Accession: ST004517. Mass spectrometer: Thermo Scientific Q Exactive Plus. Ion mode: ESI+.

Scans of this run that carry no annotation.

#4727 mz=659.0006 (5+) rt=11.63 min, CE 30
m=237.076 i=100 | m=281.102 i=43 | m=325.128 i=29 | m=369.155 i=19 | m=655.597 i=18 | m=238.079 i=13 | m=655.796 i=12 | m=243.151 i=11 | m=659.001 i=10 | m=265.164 i=10 | m=413.180 i=9 | m=283.174 i=9 | m=309.191 i=8 | m=229.652 i=7 | m=655.398 i=7 | m=327.201 i=7 | m=655.996 i=7 | m=251.665 i=6 | m=326.132 i=6 | m=282.106 i=5 | m=263.091 i=5 | m=353.218 i=5 | m=273.678 i=5 | m=457.208 i=5 | m=652.193 i=4 | m=397.241 i=4 | m=307.119 i=4 | m=652.404 i=4

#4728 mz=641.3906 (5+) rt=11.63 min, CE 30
m=237.076 i=100 | m=281.102 i=39 | m=221.138 i=33 | m=325.128 i=26 | m=369.154 i=15 | m=238.079 i=15 | m=637.985 i=12 | m=243.152 i=12 | m=265.164 i=9 | m=413.181 i=9 | m=638.185 i=9 | m=283.176 i=8 | m=641.394 i=8 | m=282.106 i=6 | m=637.792 i=6 | m=327.201 i=6 | m=386.095 i=6 | m=229.652 i=6 | m=638.385 i=6 | m=221.640 i=6 | m=251.664 i=5 | m=263.092 i=5 | m=326.133 i=4 | m=309.191 i=4 | m=634.786 i=4 | m=255.086 i=4 | m=353.217 i=4 | m=634.581 i=4

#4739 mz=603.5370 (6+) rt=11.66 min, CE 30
m=281.102 i=100 | m=325.128 i=74 | m=369.155 i=50 | m=265.164 i=30 | m=283.175 i=24 | m=413.181 i=21 | m=327.201 i=21 | m=251.665 i=19 | m=309.191 i=18 | m=263.092 i=14 | m=307.118 i=13 | m=282.106 i=13 | m=457.207 i=12 | m=353.217 i=11 | m=371.227 i=11 | m=415.251 i=11 | m=326.133 i=10 | m=273.134 i=10 | m=635.382 i=9 | m=679.415 i=9 | m=503.307 i=9 | m=323.113 i=9 | m=591.361 i=9 | m=300.191 i=8 | m=370.157 i=8 | m=273.678 i=8 | m=295.145 i=8 | m=397.241 i=8

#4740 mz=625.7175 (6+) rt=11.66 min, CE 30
m=281.102 i=100 | m=325.128 i=62 | m=369.155 i=40 | m=414.300 i=25 | m=413.180 i=22 | m=283.175 i=22 | m=265.164 i=19 | m=622.882 i=16 | m=432.314 i=14 | m=282.105 i=14 | m=309.192 i=14 | m=431.125 i=13 | m=327.200 i=13 | m=263.091 i=12 | m=273.678 i=12 | m=353.216 i=11 | m=457.208 i=11 | m=326.132 i=11 | m=307.118 i=11 | m=620.043 i=10 | m=622.718 i=10 | m=295.691 i=8 | m=387.097 i=8 | m=811.496 i=8 | m=323.112 i=8 | m=371.228 i=8 | m=370.157 i=7 | m=723.440 i=7

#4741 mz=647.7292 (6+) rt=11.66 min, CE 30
m=281.102 i=100 | m=325.128 i=72 | m=369.154 i=39 | m=283.175 i=26 | m=413.180 i=22 | m=644.893 i=18 | m=282.105 i=18 | m=309.191 i=16 | m=327.200 i=16 | m=307.118 i=13 | m=326.132 i=12 | m=353.216 i=12 | m=397.243 i=12 | m=273.678 i=12 | m=644.727 i=11 | m=415.252 i=11 | m=457.206 i=10 | m=371.227 i=10 | m=323.112 i=9 | m=645.054 i=9 | m=370.158 i=9 | m=295.691 i=9 | m=642.057 i=8 | m=773.470 i=8 | m=784.491 i=8 | m=740.458 i=7 | m=591.361 i=7 | m=635.386 i=7

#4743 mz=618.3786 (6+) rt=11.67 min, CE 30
m=281.102 i=100 | m=325.128 i=74 | m=369.154 i=42 | m=413.180 i=22 | m=265.164 i=22 | m=283.174 i=21 | m=309.191 i=17 | m=327.201 i=16 | m=282.105 i=14 | m=263.091 i=14 | m=353.217 i=11 | m=307.118 i=11 | m=326.132 i=11 | m=457.206 i=10 | m=371.227 i=10 | m=370.157 i=10 | m=273.677 i=10 | m=397.242 i=9 | m=255.086 i=9 | m=415.255 i=9 | m=317.156 i=8 | m=323.112 i=8 | m=635.386 i=7 | m=591.363 i=7 | m=273.133 i=7 | m=367.140 i=7 | m=679.416 i=7 | m=270.840 i=7

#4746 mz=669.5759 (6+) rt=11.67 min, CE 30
m=281.102 i=100 | m=325.128 i=65 | m=369.154 i=39 | m=283.175 i=23 | m=413.180 i=20 | m=282.106 i=17 | m=666.737 i=15 | m=327.201 i=14 | m=309.191 i=13 | m=326.133 i=13 | m=307.118 i=12 | m=667.083 i=10 | m=353.218 i=9 | m=666.574 i=9 | m=371.225 i=9 | m=457.207 i=9 | m=323.113 i=9 | m=397.243 i=8 | m=663.901 i=8 | m=615.345 i=7 | m=415.254 i=7 | m=459.282 i=7 | m=811.493 i=7 | m=370.157 i=6 | m=669.581 i=6 | m=666.905 i=6 | m=367.139 i=6 | m=767.463 i=6

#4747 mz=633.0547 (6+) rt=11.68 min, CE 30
m=281.102 i=100 | m=325.128 i=65 | m=369.154 i=40 | m=265.164 i=22 | m=283.175 i=17 | m=413.181 i=17 | m=309.191 i=15 | m=282.106 i=14 | m=327.201 i=14 | m=353.216 i=14 | m=263.091 i=11 | m=326.132 i=11 | m=371.227 i=10 | m=457.207 i=10 | m=307.118 i=10 | m=273.677 i=9 | m=295.691 i=9 | m=397.244 i=8 | m=323.113 i=8 | m=591.360 i=8 | m=459.282 i=7 | m=370.158 i=7 | m=767.468 i=7 | m=503.309 i=7 | m=696.436 i=7 | m=723.439 i=6 | m=339.172 i=6 | m=635.387 i=6

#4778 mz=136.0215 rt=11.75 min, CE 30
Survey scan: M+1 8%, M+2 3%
m=136.021 i=100 | m=69.059 i=29 | m=76.073 i=16 | m=71.980 i=15

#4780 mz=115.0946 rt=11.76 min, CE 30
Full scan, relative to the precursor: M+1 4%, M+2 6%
m=68.473 i=100 | m=97.427 i=39 | m=97.421 i=32 | m=71.719 i=16 | m=61.788 i=16

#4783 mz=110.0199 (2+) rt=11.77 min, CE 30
m=70.213 i=100 | m=74.155 i=68 | m=182.276 i=64 | m=58.922 i=64 | m=211.762 i=62 | m=120.474 i=60 | m=124.578 i=60 | m=156.387 i=59 | m=154.850 i=59 | m=85.390 i=58 | m=100.659 i=56 | m=72.059 i=56 | m=60.552 i=55 | m=51.379 i=54

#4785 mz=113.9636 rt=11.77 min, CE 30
m=68.698 i=100 | m=97.422 i=51 | m=91.306 i=26 | m=62.918 i=25 | m=77.270 i=24 | m=67.088 i=23 | m=94.398 i=22 | m=51.870 i=21

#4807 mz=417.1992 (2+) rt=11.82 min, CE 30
m=206.057 i=100 | m=184.044 i=24 | m=206.559 i=21 | m=325.128 i=17 | m=89.060 i=13 | m=303.115 i=11 | m=385.091 i=8 | m=325.629 i=7 | m=429.118 i=6 | m=133.086 i=5 | m=184.546 i=5 | m=193.049 i=4 | m=399.327 i=4 | m=473.143 i=4 | m=162.031 i=4 | m=110.036 i=4 | m=303.616 i=3 | m=195.122 i=3 | m=333.640 i=3 | m=97.421 i=2 | m=381.315 i=2 | m=281.101 i=2 | m=311.629 i=2 | m=97.428 i=2 | m=206.077 i=2 | m=207.061 i=2 | m=149.023 i=1 | m=95.085 i=1

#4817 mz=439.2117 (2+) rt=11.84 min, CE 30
m=206.057 i=100 | m=206.559 i=21 | m=325.128 i=21 | m=184.044 i=20 | m=89.060 i=16 | m=347.141 i=14 | m=385.091 i=8 | m=133.086 i=7 | m=325.630 i=6 | m=473.145 i=6 | m=303.115 i=6 | m=193.049 i=6 | m=429.117 i=5 | m=68.270 i=5 | m=347.644 i=4 | m=184.545 i=4 | m=333.640 i=4 | m=162.031 i=3 | m=115.075 i=3 | m=355.654 i=2 | m=517.168 i=2 | m=195.122 i=2 | m=386.096 i=2 | m=97.427 i=2 | m=177.112 i=2 | m=149.023 i=2 | m=87.044 i=2 | m=68.266 i=1

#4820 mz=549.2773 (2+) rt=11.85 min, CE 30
m=193.049 i=100 | m=89.060 i=62 | m=110.036 i=62 | m=237.075 i=47 | m=149.023 i=39 | m=133.086 i=37 | m=385.091 i=30 | m=429.117 i=29 | m=206.057 i=22 | m=435.738 i=16 | m=87.044 i=14 | m=177.112 i=14 | m=427.224 i=10 | m=88.023 i=10 | m=531.758 i=10 | m=281.102 i=8 | m=194.053 i=8 | m=888.478 i=8 | m=184.044 i=6 | m=341.066 i=6 | m=325.127 i=6 | m=102.067 i=5 | m=430.121 i=5 | m=436.239 i=5 | m=523.245 i=5 | m=221.138 i=5 | m=532.260 i=5 | m=80.055 i=5

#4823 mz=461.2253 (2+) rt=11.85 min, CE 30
m=206.057 i=100 | m=89.060 i=24 | m=184.044 i=23 | m=206.559 i=19 | m=347.141 i=19 | m=385.091 i=13 | m=325.128 i=11 | m=133.086 i=11 | m=369.154 i=8 | m=193.049 i=7 | m=473.143 i=7 | m=429.118 i=6 | m=347.642 i=6 | m=110.036 i=6 | m=184.546 i=4 | m=68.215 i=4 | m=355.653 i=4 | m=325.629 i=4 | m=517.171 i=3 | m=149.023 i=3 | m=377.667 i=3 | m=333.641 i=3 | m=443.183 i=3 | m=356.156 i=3 | m=237.076 i=3 | m=369.656 i=3 | m=239.148 i=3 | m=303.114 i=2

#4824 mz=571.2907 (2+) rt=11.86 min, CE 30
m=193.049 i=100 | m=89.060 i=69 | m=110.036 i=60 | m=237.075 i=49 | m=133.086 i=46 | m=429.118 i=40 | m=149.023 i=37 | m=385.091 i=33 | m=206.057 i=27 | m=87.044 i=16 | m=457.751 i=16 | m=177.112 i=16 | m=553.771 i=15 | m=88.023 i=12 | m=281.102 i=10 | m=449.237 i=9 | m=184.044 i=8 | m=194.053 i=8 | m=696.437 i=7 | m=430.121 i=7 | m=932.505 i=7 | m=110.538 i=7 | m=325.128 i=6 | m=341.065 i=6 | m=221.138 i=6 | m=554.273 i=6 | m=473.144 i=6 | m=545.258 i=6

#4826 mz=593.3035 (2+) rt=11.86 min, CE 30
m=193.049 i=100 | m=89.060 i=90 | m=110.036 i=69 | m=133.086 i=63 | m=429.118 i=53 | m=237.076 i=50 | m=149.023 i=43 | m=385.091 i=41 | m=206.057 i=28 | m=177.112 i=25 | m=87.044 i=23 | m=575.785 i=17 | m=88.023 i=14 | m=281.102 i=12 | m=479.765 i=11 | m=303.170 i=10 | m=102.067 i=9 | m=184.044 i=9 | m=740.462 i=9 | m=221.138 i=9 | m=473.144 i=8 | m=341.065 i=8 | m=325.128 i=8 | m=180.102 i=8 | m=194.053 i=8 | m=110.538 i=7 | m=430.121 i=7 | m=124.081 i=7

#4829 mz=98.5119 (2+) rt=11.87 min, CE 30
m=81.070 i=100 | m=68.342 i=65 | m=57.935 i=64 | m=72.937 i=46 | m=79.054 i=34 | m=113.963 i=34 | m=131.974 i=25 | m=87.004 i=17 | m=90.948 i=16 | m=97.009 i=16 | m=70.065 i=16 | m=55.055 i=13 | m=116.972 i=13 | m=82.065 i=11 | m=67.962 i=11 | m=56.943 i=11 | m=110.626 i=10

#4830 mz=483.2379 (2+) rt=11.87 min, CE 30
m=162.112 i=100 | m=206.057 i=28 | m=89.060 i=9 | m=424.178 i=8 | m=184.044 i=7 | m=206.559 i=6 | m=369.154 i=5 | m=117.091 i=5 | m=347.141 i=4 | m=133.086 i=4 | m=385.091 i=4 | m=103.039 i=4 | m=163.116 i=3 | m=175.133 i=3 | m=193.049 i=3 | m=85.028 i=2 | m=473.143 i=2 | m=391.168 i=2 | m=429.118 i=2 | m=377.666 i=2 | m=325.128 i=2 | m=184.546 i=2 | m=322.147 i=2 | m=369.655 i=2 | m=110.036 i=2 | m=399.680 i=2 | m=340.158 i=2 | m=73.029 i=1

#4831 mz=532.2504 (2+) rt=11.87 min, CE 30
m=206.057 i=100 | m=89.060 i=84 | m=110.036 i=56 | m=193.049 i=52 | m=133.086 i=50 | m=184.044 i=39 | m=237.076 i=31 | m=149.023 i=27 | m=87.044 i=22 | m=177.112 i=21 | m=206.559 i=21 | m=385.092 i=18 | m=429.118 i=16 | m=88.023 i=13 | m=162.031 i=11 | m=473.145 i=10 | m=281.102 i=10 | m=102.067 i=9 | m=101.060 i=8 | m=80.055 i=8 | m=117.091 i=7 | m=184.546 i=7 | m=221.138 i=6 | m=103.039 i=6 | m=325.129 i=6 | m=369.154 i=6 | m=124.081 i=6 | m=228.071 i=5

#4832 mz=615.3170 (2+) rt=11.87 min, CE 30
m=193.049 i=100 | m=89.060 i=100 | m=110.036 i=75 | m=133.086 i=70 | m=429.118 i=64 | m=237.076 i=49 | m=149.023 i=46 | m=206.057 i=43 | m=385.091 i=39 | m=87.044 i=29 | m=177.112 i=29 | m=597.798 i=17 | m=88.023 i=16 | m=184.044 i=15 | m=281.102 i=14 | m=221.138 i=13 | m=102.067 i=12 | m=473.144 i=11 | m=784.489 i=11 | m=341.065 i=10 | m=430.122 i=10 | m=124.080 i=9 | m=598.298 i=8 | m=325.128 i=8 | m=501.778 i=8 | m=194.053 i=8 | m=199.125 i=8 | m=117.091 i=7

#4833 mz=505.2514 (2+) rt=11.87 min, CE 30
m=206.057 i=100 | m=89.060 i=35 | m=184.044 i=27 | m=206.559 i=19 | m=133.086 i=16 | m=385.091 i=16 | m=369.154 i=14 | m=391.167 i=14 | m=193.049 i=11 | m=429.118 i=10 | m=473.144 i=9 | m=399.680 i=9 | m=347.141 i=8 | m=110.036 i=7 | m=377.667 i=7 | m=413.180 i=6 | m=325.128 i=6 | m=421.693 i=5 | m=177.112 i=5 | m=184.546 i=5 | m=488.225 i=5 | m=517.170 i=4 | m=391.669 i=4 | m=162.031 i=4 | m=400.183 i=4 | m=73.029 i=4 | m=87.044 i=4 | m=369.656 i=4

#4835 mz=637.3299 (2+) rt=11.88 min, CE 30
m=89.060 i=100 | m=133.086 i=82 | m=193.049 i=80 | m=110.036 i=74 | m=429.118 i=62 | m=206.057 i=46 | m=237.076 i=43 | m=385.091 i=37 | m=177.112 i=37 | m=149.023 i=37 | m=88.023 i=17 | m=184.044 i=16 | m=102.067 i=16 | m=221.138 i=15 | m=473.144 i=15 | m=619.811 i=14 | m=281.102 i=14 | m=124.080 i=11 | m=828.515 i=11 | m=430.121 i=9 | m=206.559 i=9 | m=325.128 i=9 | m=117.091 i=9 | m=199.125 i=9 | m=110.538 i=8 | m=620.312 i=8 | m=131.070 i=8 | m=146.094 i=7

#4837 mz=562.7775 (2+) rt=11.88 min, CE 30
m=206.057 i=100 | m=89.060 i=92 | m=133.086 i=57 | m=193.049 i=48 | m=110.036 i=42 | m=184.044 i=37 | m=87.044 i=24 | m=149.023 i=24 | m=177.112 i=23 | m=385.091 i=22 | m=237.076 i=19 | m=206.559 i=18 | m=429.118 i=15 | m=102.067 i=10 | m=80.055 i=10 | m=88.023 i=9 | m=281.102 i=9 | m=162.031 i=9 | m=221.138 i=9 | m=473.144 i=8 | m=325.128 i=8 | m=199.125 i=6 | m=369.154 i=6 | m=184.546 i=6 | m=207.064 i=6 | m=124.080 i=6 | m=146.093 i=6 | m=386.095 i=5

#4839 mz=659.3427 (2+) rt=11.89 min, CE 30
m=133.086 i=100 | m=193.049 i=88 | m=110.036 i=81 | m=429.118 i=67 | m=206.057 i=57 | m=149.023 i=47 | m=237.076 i=43 | m=385.091 i=42 | m=177.112 i=39 | m=184.044 i=23 | m=102.067 i=18 | m=221.138 i=17 | m=473.144 i=17 | m=281.102 i=15 | m=117.091 i=12 | m=641.825 i=11 | m=199.125 i=11 | m=430.121 i=10 | m=124.080 i=10 | m=341.065 i=10 | m=206.559 i=10 | m=872.541 i=10 | m=131.070 i=9 | m=325.128 i=8 | m=110.538 i=8 | m=146.094 i=8 | m=176.075 i=7 | m=194.053 i=7

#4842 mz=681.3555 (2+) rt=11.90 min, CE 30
m=133.086 i=100 | m=193.049 i=79 | m=110.036 i=73 | m=206.057 i=65 | m=429.118 i=61 | m=149.023 i=45 | m=385.091 i=41 | m=177.112 i=39 | m=237.076 i=39 | m=184.044 i=24 | m=221.138 i=18 | m=102.067 i=17 | m=473.144 i=17 | m=281.102 i=16 | m=206.559 i=13 | m=124.081 i=12 | m=117.091 i=12 | m=199.125 i=10 | m=430.121 i=10 | m=131.070 i=9 | m=110.538 i=9 | m=341.065 i=9 | m=325.128 i=9 | m=916.568 i=8 | m=146.094 i=8 | m=663.837 i=8 | m=162.031 i=8 | m=672.843 i=7

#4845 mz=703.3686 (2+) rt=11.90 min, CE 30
m=133.086 i=100 | m=193.049 i=68 | m=206.057 i=64 | m=110.036 i=64 | m=429.117 i=54 | m=149.023 i=43 | m=177.112 i=41 | m=385.091 i=38 | m=237.076 i=35 | m=184.044 i=22 | m=221.138 i=20 | m=473.144 i=19 | m=102.067 i=18 | m=206.559 i=14 | m=281.102 i=13 | m=124.080 i=13 | m=117.091 i=12 | m=430.121 i=10 | m=199.125 i=9 | m=146.094 i=9 | m=131.070 i=9 | m=325.128 i=9 | m=162.031 i=9 | m=341.065 i=8 | m=960.593 i=8 | m=113.059 i=7 | m=694.856 i=7 | m=110.538 i=7

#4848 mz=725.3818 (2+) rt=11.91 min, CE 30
m=133.086 i=100 | m=206.057 i=68 | m=193.049 i=60 | m=110.036 i=52 | m=429.117 i=48 | m=177.112 i=43 | m=385.091 i=38 | m=149.023 i=34 | m=237.075 i=31 | m=184.044 i=21 | m=221.138 i=20 | m=473.143 i=18 | m=102.067 i=16 | m=117.091 i=14 | m=206.559 i=13 | m=124.080 i=13 | m=281.102 i=12 | m=131.070 i=10 | m=199.125 i=10 | m=430.121 i=9 | m=725.380 i=9 | m=146.093 i=8 | m=341.065 i=8 | m=517.169 i=8 | m=325.128 i=8 | m=243.151 i=8 | m=155.099 i=8 | m=386.094 i=7

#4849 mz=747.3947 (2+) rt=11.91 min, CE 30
m=133.086 i=100 | m=193.049 i=67 | m=206.057 i=65 | m=429.117 i=58 | m=110.036 i=54 | m=177.112 i=45 | m=385.091 i=44 | m=149.023 i=36 | m=237.075 i=32 | m=184.044 i=26 | m=473.144 i=21 | m=221.138 i=18 | m=206.559 i=15 | m=747.393 i=14 | m=281.102 i=14 | m=124.080 i=12 | m=117.091 i=12 | m=131.070 i=11 | m=199.125 i=10 | m=517.169 i=10 | m=341.065 i=9 | m=430.121 i=9 | m=325.127 i=9 | m=146.093 i=8 | m=729.876 i=8 | m=738.882 i=8 | m=386.094 i=8 | m=162.031 i=8

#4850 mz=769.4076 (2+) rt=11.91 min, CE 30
m=133.086 i=100 | m=206.057 i=69 | m=193.049 i=67 | m=429.117 i=62 | m=385.091 i=52 | m=110.036 i=48 | m=177.112 i=41 | m=149.023 i=37 | m=237.076 i=31 | m=184.044 i=22 | m=221.138 i=21 | m=473.144 i=21 | m=769.409 i=19 | m=206.559 i=14 | m=117.091 i=14 | m=281.102 i=14 | m=430.120 i=13 | m=124.080 i=12 | m=199.125 i=10 | m=517.170 i=9 | m=386.095 i=9 | m=760.894 i=9 | m=131.070 i=9 | m=341.065 i=9 | m=325.128 i=8 | m=146.093 i=7 | m=155.099 i=7 | m=751.885 i=7

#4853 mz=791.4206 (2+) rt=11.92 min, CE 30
m=133.086 i=100 | m=206.057 i=68 | m=193.049 i=64 | m=429.117 i=56 | m=385.091 i=50 | m=110.036 i=44 | m=177.112 i=42 | m=149.023 i=37 | m=237.075 i=30 | m=184.044 i=27 | m=473.144 i=22 | m=791.421 i=20 | m=221.138 i=18 | m=206.559 i=15 | m=281.102 i=14 | m=117.091 i=13 | m=430.121 i=11 | m=124.080 i=11 | m=517.170 i=10 | m=341.066 i=10 | m=131.070 i=9 | m=199.125 i=8 | m=782.907 i=8 | m=386.094 i=8 | m=162.031 i=8 | m=146.094 i=7 | m=113.059 i=7 | m=325.128 i=7

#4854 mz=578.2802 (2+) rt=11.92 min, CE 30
m=206.057 i=100 | m=89.060 i=81 | m=133.086 i=55 | m=193.049 i=36 | m=110.036 i=34 | m=184.044 i=33 | m=87.044 i=25 | m=177.112 i=21 | m=206.559 i=21 | m=385.091 i=19 | m=149.023 i=16 | m=103.039 i=12 | m=237.075 i=12 | m=429.118 i=12 | m=102.067 i=11 | m=162.031 i=11 | m=88.023 i=10 | m=221.138 i=9 | m=80.055 i=9 | m=124.080 i=7 | m=207.064 i=7 | m=473.146 i=7 | m=117.091 i=6 | m=281.101 i=6 | m=199.125 i=5 | m=184.546 i=5 | m=131.070 i=5 | m=155.099 i=5

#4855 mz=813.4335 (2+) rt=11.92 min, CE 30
m=133.086 i=100 | m=206.057 i=71 | m=193.049 i=70 | m=429.117 i=62 | m=385.091 i=52 | m=177.112 i=43 | m=149.023 i=38 | m=237.075 i=32 | m=184.044 i=30 | m=813.445 i=26 | m=473.143 i=24 | m=221.138 i=20 | m=206.559 i=16 | m=430.121 i=16 | m=117.091 i=15 | m=281.102 i=13 | m=341.065 i=13 | m=386.095 i=12 | m=199.125 i=12 | m=124.080 i=10 | m=131.070 i=10 | m=517.171 i=9 | m=162.031 i=9 | m=359.076 i=8 | m=194.052 i=8 | m=146.094 i=8 | m=804.920 i=8 | m=805.421 i=7

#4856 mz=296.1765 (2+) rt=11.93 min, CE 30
m=85.028 i=100 | m=60.081 i=27 | m=81.070 i=18 | m=67.055 i=18 | m=296.178 i=16 | m=91.054 i=15 | m=95.085 i=15 | m=93.070 i=14 | m=105.070 i=13 | m=144.102 i=13 | m=79.054 i=13 | m=235.667 i=12 | m=119.085 i=11 | m=131.085 i=11 | m=88.039 i=10 | m=133.101 i=9 | m=107.085 i=9 | m=162.112 i=8 | m=117.070 i=8 | m=121.101 i=8 | m=145.101 i=7 | m=256.154 i=7 | m=159.116 i=6 | m=175.148 i=6 | m=109.101 i=5 | m=69.070 i=5 | m=147.117 i=5 | m=327.231 i=4

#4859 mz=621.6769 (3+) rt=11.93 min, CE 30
m=206.057 i=100 | m=133.086 i=55 | m=193.049 i=40 | m=184.044 i=32 | m=177.112 i=28 | m=385.092 i=22 | m=149.023 i=22 | m=206.559 i=20 | m=429.118 i=19 | m=237.076 i=15 | m=221.138 i=13 | m=162.031 i=12 | m=473.145 i=9 | m=199.125 i=9 | m=281.102 i=7 | m=184.546 i=7 | m=325.128 i=6 | m=146.094 i=5 | m=155.099 i=5 | m=207.062 i=5 | m=243.151 i=5 | m=168.107 i=4 | m=131.070 i=4 | m=517.171 i=4 | m=283.175 i=4 | m=194.053 i=4 | m=386.095 i=4 | m=369.154 i=4

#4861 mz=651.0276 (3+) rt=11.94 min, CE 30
m=206.057 i=100 | m=193.049 i=46 | m=184.044 i=32 | m=177.112 i=31 | m=385.092 i=26 | m=429.118 i=23 | m=206.559 i=22 | m=149.023 i=22 | m=237.076 i=20 | m=221.138 i=15 | m=162.031 i=12 | m=473.144 i=12 | m=199.125 i=10 | m=281.102 i=9 | m=184.546 i=8 | m=325.128 i=6 | m=430.122 i=6 | m=243.151 i=5 | m=386.095 i=5 | m=146.094 i=5 | m=168.107 i=5 | m=369.154 i=5 | m=517.170 i=5 | m=283.175 i=5 | m=155.099 i=4 | m=207.061 i=4 | m=194.053 i=4 | m=265.164 i=4

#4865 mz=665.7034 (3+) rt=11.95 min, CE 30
m=206.057 i=100 | m=193.049 i=35 | m=184.044 i=34 | m=385.092 i=24 | m=206.559 i=24 | m=177.112 i=24 | m=149.023 i=18 | m=429.118 i=18 | m=237.076 i=15 | m=221.138 i=12 | m=162.031 i=12 | m=473.144 i=11 | m=281.102 i=8 | m=199.125 i=7 | m=184.546 i=7 | m=207.062 i=6 | m=325.128 i=5 | m=146.094 i=5 | m=386.095 i=5 | m=194.053 i=4 | m=430.121 i=4 | m=517.171 i=4 | m=341.066 i=4 | m=283.175 i=4 | m=243.151 i=4 | m=155.099 i=4 | m=175.096 i=4 | m=168.107 i=4

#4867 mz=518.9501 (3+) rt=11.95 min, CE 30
m=206.057 i=100 | m=184.044 i=32 | m=133.086 i=31 | m=206.559 i=20 | m=193.049 i=19 | m=385.092 i=16 | m=386.095 i=12 | m=177.112 i=11 | m=149.023 i=10 | m=110.036 i=10 | m=162.031 i=8 | m=429.118 i=8 | m=473.144 i=7 | m=184.546 i=7 | m=221.139 i=6 | m=237.075 i=5 | m=194.052 i=5 | m=369.154 i=5 | m=517.170 i=4 | m=430.120 i=4 | m=325.127 i=4 | m=347.140 i=4 | m=391.167 i=4 | m=124.081 i=4 | m=474.147 i=4 | m=281.101 i=3 | m=199.125 i=3 | m=131.070 i=3

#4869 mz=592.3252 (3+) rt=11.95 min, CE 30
m=206.057 i=100 | m=133.086 i=43 | m=184.044 i=28 | m=206.559 i=23 | m=177.112 i=21 | m=193.049 i=18 | m=385.092 i=16 | m=149.023 i=10 | m=162.031 i=10 | m=429.118 i=9 | m=221.138 i=9 | m=473.144 i=8 | m=184.546 i=7 | m=237.076 i=6 | m=199.125 i=6 | m=281.101 i=4 | m=124.081 i=4 | m=325.128 i=4 | m=207.061 i=4 | m=517.171 i=4 | m=131.070 i=3 | m=146.094 i=3 | m=243.151 i=3 | m=272.096 i=3 | m=155.099 i=3 | m=134.089 i=3 | m=283.175 i=3 | m=386.095 i=3

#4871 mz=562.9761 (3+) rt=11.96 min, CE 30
m=206.057 i=100 | m=133.086 i=36 | m=184.044 i=32 | m=206.559 i=21 | m=193.049 i=18 | m=177.112 i=15 | m=385.092 i=15 | m=149.023 i=12 | m=162.031 i=10 | m=473.144 i=8 | m=429.118 i=7 | m=237.075 i=6 | m=221.138 i=6 | m=184.546 i=6 | m=199.125 i=5 | m=386.094 i=5 | m=124.080 i=5 | m=517.169 i=4 | m=131.070 i=4 | m=207.061 i=4 | m=325.128 i=4 | m=281.102 i=4 | m=369.154 i=3 | m=430.121 i=3 | m=117.091 i=3 | m=155.099 i=3 | m=413.180 i=3 | m=283.174 i=3

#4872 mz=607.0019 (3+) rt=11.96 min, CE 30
m=206.057 i=100 | m=133.086 i=45 | m=184.044 i=30 | m=193.049 i=24 | m=177.112 i=22 | m=206.559 i=20 | m=385.091 i=20 | m=149.023 i=13 | m=429.118 i=12 | m=162.031 i=10 | m=473.145 i=10 | m=237.076 i=9 | m=221.138 i=8 | m=281.102 i=6 | m=184.546 i=6 | m=199.125 i=6 | m=386.094 i=5 | m=325.128 i=5 | m=131.070 i=4 | m=207.060 i=4 | m=155.099 i=4 | m=146.094 i=4 | m=283.175 i=3 | m=517.170 i=3 | m=175.096 i=3 | m=474.147 i=3 | m=430.121 i=3 | m=134.089 i=3

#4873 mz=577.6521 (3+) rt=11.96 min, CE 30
m=206.057 i=100 | m=133.086 i=47 | m=184.044 i=35 | m=206.559 i=24 | m=177.112 i=22 | m=193.049 i=20 | m=385.091 i=17 | m=149.023 i=14 | m=162.031 i=13 | m=221.138 i=9 | m=429.119 i=8 | m=184.546 i=8 | m=473.144 i=7 | m=237.076 i=7 | m=199.125 i=6 | m=207.061 i=5 | m=281.102 i=4 | m=131.070 i=4 | m=124.080 i=4 | m=146.094 i=4 | m=325.128 i=4 | m=517.169 i=3 | m=155.098 i=3 | m=369.154 i=3 | m=283.175 i=3 | m=386.094 i=3 | m=162.533 i=3 | m=175.097 i=3

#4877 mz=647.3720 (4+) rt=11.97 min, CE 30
m=206.057 i=100 | m=184.044 i=29 | m=193.049 i=29 | m=206.559 i=21 | m=385.092 i=17 | m=429.118 i=13 | m=221.138 i=13 | m=237.076 i=13 | m=281.102 i=10 | m=199.126 i=9 | m=473.144 i=9 | m=325.128 i=7 | m=184.546 i=6 | m=369.155 i=4 | m=243.152 i=4 | m=517.172 i=4 | m=265.165 i=4 | m=283.175 i=4 | m=386.096 i=4 | m=194.053 i=3 | m=207.060 i=3 | m=190.119 i=3 | m=251.664 i=3 | m=229.652 i=3 | m=327.201 i=3 | m=341.065 i=3 | m=430.120 i=3 | m=198.088 i=2

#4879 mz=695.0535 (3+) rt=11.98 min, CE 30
m=206.057 i=100 | m=193.049 i=37 | m=177.112 i=32 | m=184.044 i=32 | m=206.559 i=26 | m=385.092 i=21 | m=149.023 i=19 | m=237.076 i=19 | m=429.118 i=17 | m=221.138 i=15 | m=162.031 i=12 | m=473.144 i=11 | m=281.102 i=11 | m=199.125 i=8 | m=325.128 i=8 | m=184.546 i=8 | m=243.151 i=6 | m=207.061 i=6 | m=175.096 i=5 | m=517.171 i=5 | m=146.094 i=5 | m=386.095 i=5 | m=283.175 i=5 | m=168.107 i=5 | m=369.154 i=5 | m=430.120 i=4 | m=155.099 i=4 | m=194.053 i=4

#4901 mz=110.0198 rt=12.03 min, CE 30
m=70.560 i=100

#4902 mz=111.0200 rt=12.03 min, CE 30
m=70.212 i=100 | m=61.471 i=89 | m=97.424 i=85 | m=78.171 i=75

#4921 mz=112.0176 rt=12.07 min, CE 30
m=68.520 i=100 | m=97.421 i=44 | m=97.428 i=41 | m=70.284 i=22 | m=72.168 i=21 | m=55.308 i=20

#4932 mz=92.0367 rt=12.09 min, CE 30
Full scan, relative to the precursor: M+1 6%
m=89.002 i=100 | m=52.019 i=58 | m=59.931 i=33 | m=76.934 i=13

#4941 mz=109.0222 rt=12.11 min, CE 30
m=97.425 i=100 | m=70.989 i=73 | m=99.935 i=65 | m=78.575 i=62 | m=53.699 i=56

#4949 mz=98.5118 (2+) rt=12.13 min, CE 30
m=72.938 i=100 | m=57.935 i=81 | m=113.964 i=51 | m=81.070 i=47 | m=90.948 i=37 | m=56.943 i=31 | m=131.974 i=30 | m=116.972 i=24 | m=79.054 i=19 | m=87.004 i=19 | m=115.964 i=17 | m=108.958 i=10 | m=98.512 i=10 | m=69.096 i=10 | m=55.935 i=10 | m=154.990 i=10 | m=69.099 i=8 | m=96.009 i=7 | m=88.004 i=7 | m=55.055 i=6 | m=139.988 i=6 | m=113.118 i=5 | m=70.316 i=5 | m=147.084 i=5 | m=74.742 i=5 | m=82.771 i=5 | m=70.915 i=5 | m=51.265 i=5
